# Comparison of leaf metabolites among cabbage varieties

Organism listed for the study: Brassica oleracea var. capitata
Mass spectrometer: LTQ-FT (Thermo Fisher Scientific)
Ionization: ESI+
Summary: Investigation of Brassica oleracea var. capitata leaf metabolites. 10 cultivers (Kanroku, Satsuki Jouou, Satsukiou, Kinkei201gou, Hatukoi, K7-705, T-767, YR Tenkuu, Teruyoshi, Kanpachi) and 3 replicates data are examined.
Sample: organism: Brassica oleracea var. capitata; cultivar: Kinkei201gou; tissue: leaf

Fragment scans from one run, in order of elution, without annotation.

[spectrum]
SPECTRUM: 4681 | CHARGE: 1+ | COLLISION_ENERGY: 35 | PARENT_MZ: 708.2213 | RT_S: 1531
m/z,abundance
207.182,32.47
208.185,15.03
321.152,6.43
339.069,55.32
340.072,33.84
351.110,15.48
352.070,7.72
369.069,100.00
370.018,65.87
595.578,11.33

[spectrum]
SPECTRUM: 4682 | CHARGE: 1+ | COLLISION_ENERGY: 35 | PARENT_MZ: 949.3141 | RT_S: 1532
m/z,abundance
431.498,18.41
592.498,52.93
722.543,100.00
739.430,84.57
749.527,32.71
750.279,25.24
786.895,24.00
881.128,18.30
930.272,52.73
931.184,63.23

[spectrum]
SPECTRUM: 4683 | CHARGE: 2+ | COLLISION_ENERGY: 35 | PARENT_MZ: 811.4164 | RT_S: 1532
m/z,abundance
666.077,10.52
680.105,48.90
681.001,7.82
722.566,11.23
736.596,100.00
737.472,20.12
788.549,15.55
1164.538,15.05
1165.571,10.64
1221.620,6.87

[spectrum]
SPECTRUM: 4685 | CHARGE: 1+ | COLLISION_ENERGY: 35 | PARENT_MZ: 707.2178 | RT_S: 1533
m/z,abundance
207.116,33.20
321.053,6.71
339.097,64.11
351.105,13.92
368.452,5.16
369.136,100.00

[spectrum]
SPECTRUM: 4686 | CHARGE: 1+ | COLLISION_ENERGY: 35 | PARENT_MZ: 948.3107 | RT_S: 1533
m/z,abundance
275.276,32.62
587.093,35.72
639.761,35.50
722.671,39.77
739.675,98.88
785.385,39.16
786.361,31.98
811.583,37.94
924.698,100.00
929.672,87.40

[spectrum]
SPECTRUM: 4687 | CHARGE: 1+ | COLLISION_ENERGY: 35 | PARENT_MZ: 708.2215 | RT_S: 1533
m/z,abundance
207.111,29.61
208.057,11.40
321.081,5.86
339.130,34.77
340.133,36.38
351.135,8.31
352.167,12.60
369.061,100.00
370.071,62.06
609.631,5.36

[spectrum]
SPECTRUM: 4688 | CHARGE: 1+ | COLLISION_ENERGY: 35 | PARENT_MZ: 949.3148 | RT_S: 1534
m/z,abundance
541.518,36.84
592.504,75.24
641.136,36.18
642.176,34.91
722.409,48.07
723.395,69.87
739.450,60.79
749.619,100.00
930.476,53.32
932.717,45.31

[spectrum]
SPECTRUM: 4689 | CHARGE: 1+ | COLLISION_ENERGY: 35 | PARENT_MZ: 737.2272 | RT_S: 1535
m/z,abundance
207.186,12.44
351.091,13.12
369.070,100.00

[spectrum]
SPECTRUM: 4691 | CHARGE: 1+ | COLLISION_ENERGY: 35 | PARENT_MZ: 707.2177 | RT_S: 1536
m/z,abundance
207.197,26.81
321.113,6.75
339.052,59.38
351.100,12.33
369.086,100.00

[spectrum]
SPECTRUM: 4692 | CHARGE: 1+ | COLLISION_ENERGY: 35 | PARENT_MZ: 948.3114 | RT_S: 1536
m/z,abundance
501.470,25.10
623.245,19.19
722.323,36.77
726.620,18.70
737.238,21.14
739.739,100.00
786.091,42.75
864.955,28.32
901.584,20.87
930.818,22.62

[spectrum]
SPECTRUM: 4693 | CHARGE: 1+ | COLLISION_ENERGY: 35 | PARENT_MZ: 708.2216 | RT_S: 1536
m/z,abundance
207.125,27.12
208.240,20.45
322.328,14.72
339.095,65.19
340.165,60.79
369.115,82.67
370.078,100.00
595.430,25.93
596.498,16.39
690.366,10.28

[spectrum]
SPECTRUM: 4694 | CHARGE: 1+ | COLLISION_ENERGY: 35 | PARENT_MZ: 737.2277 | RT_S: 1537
m/z,abundance
207.162,12.85
351.145,12.45
369.054,100.00

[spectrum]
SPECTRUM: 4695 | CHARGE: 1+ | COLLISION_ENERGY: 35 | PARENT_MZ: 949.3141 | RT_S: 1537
m/z,abundance
479.945,32.32
561.573,25.32
592.422,87.99
722.410,100.00
723.574,47.24
739.280,25.07
749.495,38.01
750.526,31.93
849.405,32.57
863.472,16.31

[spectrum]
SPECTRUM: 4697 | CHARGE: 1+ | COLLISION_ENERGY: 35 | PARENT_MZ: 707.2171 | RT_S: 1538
m/z,abundance
207.144,28.88
321.093,6.19
339.030,54.25
351.039,14.95
369.112,100.00

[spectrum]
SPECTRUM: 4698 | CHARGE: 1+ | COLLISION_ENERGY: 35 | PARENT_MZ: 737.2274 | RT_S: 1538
m/z,abundance
207.137,10.75
351.001,12.29
369.097,100.00

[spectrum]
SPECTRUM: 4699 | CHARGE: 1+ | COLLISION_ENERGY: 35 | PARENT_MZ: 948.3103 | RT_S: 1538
m/z,abundance
517.316,15.33
592.422,100.00
608.307,17.55
627.276,26.25
726.390,16.46
739.904,15.25
749.446,21.18
791.408,41.65
835.485,26.00
903.269,23.28

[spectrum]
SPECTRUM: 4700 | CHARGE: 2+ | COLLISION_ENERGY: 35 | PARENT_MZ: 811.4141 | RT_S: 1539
m/z,abundance
666.098,17.93
680.148,61.28
681.031,15.11
722.698,15.53
736.299,53.27
737.038,100.00
788.265,19.81
793.729,12.67
1164.524,18.48
1165.598,21.06

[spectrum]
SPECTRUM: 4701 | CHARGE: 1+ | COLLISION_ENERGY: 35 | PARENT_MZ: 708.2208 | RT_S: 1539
m/z,abundance
207.072,35.11
208.032,9.81
322.110,12.30
339.075,73.05
340.043,50.20
369.044,98.39
370.161,100.00
544.741,10.60
595.581,66.55
596.669,14.59

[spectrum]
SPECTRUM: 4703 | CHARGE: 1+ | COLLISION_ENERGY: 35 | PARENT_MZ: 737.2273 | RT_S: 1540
m/z,abundance
207.158,12.26
351.006,12.04
369.021,100.00

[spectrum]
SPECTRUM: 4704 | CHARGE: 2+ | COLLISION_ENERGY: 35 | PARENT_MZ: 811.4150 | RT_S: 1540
m/z,abundance
666.186,16.81
679.855,31.05
680.508,55.47
722.716,16.25
736.446,70.26
737.114,100.00
788.215,21.30
793.534,14.26
1164.524,15.43
1165.559,21.85

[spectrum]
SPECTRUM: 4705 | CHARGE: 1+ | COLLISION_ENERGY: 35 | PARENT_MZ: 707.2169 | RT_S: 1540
m/z,abundance
207.148,36.13
321.074,8.72
339.035,62.30
351.191,13.57
369.089,100.00
553.848,5.82
595.616,6.90
688.381,4.13

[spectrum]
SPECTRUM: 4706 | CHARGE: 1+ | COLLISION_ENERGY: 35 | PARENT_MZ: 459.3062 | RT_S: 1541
m/z,abundance
309.800,5.64
341.113,100.00
341.776,6.78
391.250,5.72
409.326,7.30
423.326,35.96
424.461,5.47
440.663,16.48
441.364,56.59
443.079,5.66

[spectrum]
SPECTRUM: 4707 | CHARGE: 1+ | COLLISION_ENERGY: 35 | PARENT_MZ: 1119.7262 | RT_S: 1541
m/z,abundance
751.105,14.61
752.046,8.64
835.732,11.83
902.319,7.96
957.461,11.65
1013.017,10.91
1035.456,15.03
1084.191,100.00
1091.603,10.17
1105.848,41.06

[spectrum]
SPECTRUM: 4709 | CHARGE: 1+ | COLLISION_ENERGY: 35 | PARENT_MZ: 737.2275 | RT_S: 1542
m/z,abundance
207.142,10.62
351.130,13.21
369.029,100.00

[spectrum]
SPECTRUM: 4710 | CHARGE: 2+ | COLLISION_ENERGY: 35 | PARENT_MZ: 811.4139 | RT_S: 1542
m/z,abundance
666.242,13.75
679.804,17.69
680.478,45.51
722.747,12.19
736.706,100.00
737.398,23.38
788.230,14.95
793.456,9.22
1164.535,7.75
1165.552,17.65

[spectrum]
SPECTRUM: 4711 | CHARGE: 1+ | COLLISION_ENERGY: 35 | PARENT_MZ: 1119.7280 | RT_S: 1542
m/z,abundance
475.164,39.36
556.519,60.89
575.327,18.07
751.886,82.08
893.327,100.00
943.620,86.57
956.261,54.49
1008.851,48.14
1021.289,27.83
1089.752,37.28

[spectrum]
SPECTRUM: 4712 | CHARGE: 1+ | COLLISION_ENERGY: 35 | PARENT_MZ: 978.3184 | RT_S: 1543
m/z,abundance
351.115,5.76
369.202,41.77
717.535,4.30
736.819,100.00
770.722,5.12
941.116,6.70

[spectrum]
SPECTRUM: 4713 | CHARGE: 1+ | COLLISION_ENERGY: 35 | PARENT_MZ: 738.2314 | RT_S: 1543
m/z,abundance
207.129,17.68
208.176,12.83
351.237,11.51
352.104,11.66
369.020,100.00
370.109,85.01
701.971,4.98
708.170,5.41

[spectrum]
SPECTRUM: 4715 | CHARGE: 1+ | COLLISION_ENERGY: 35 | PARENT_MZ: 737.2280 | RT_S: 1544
m/z,abundance
207.199,15.03
351.230,10.99
369.037,100.00

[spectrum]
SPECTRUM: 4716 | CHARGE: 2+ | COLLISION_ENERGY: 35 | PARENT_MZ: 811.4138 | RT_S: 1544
m/z,abundance
666.075,10.86
679.852,24.05
680.487,37.08
722.731,11.73
736.622,100.00
737.504,22.81
788.519,17.29
793.573,8.32
1164.580,14.04
1165.585,15.65
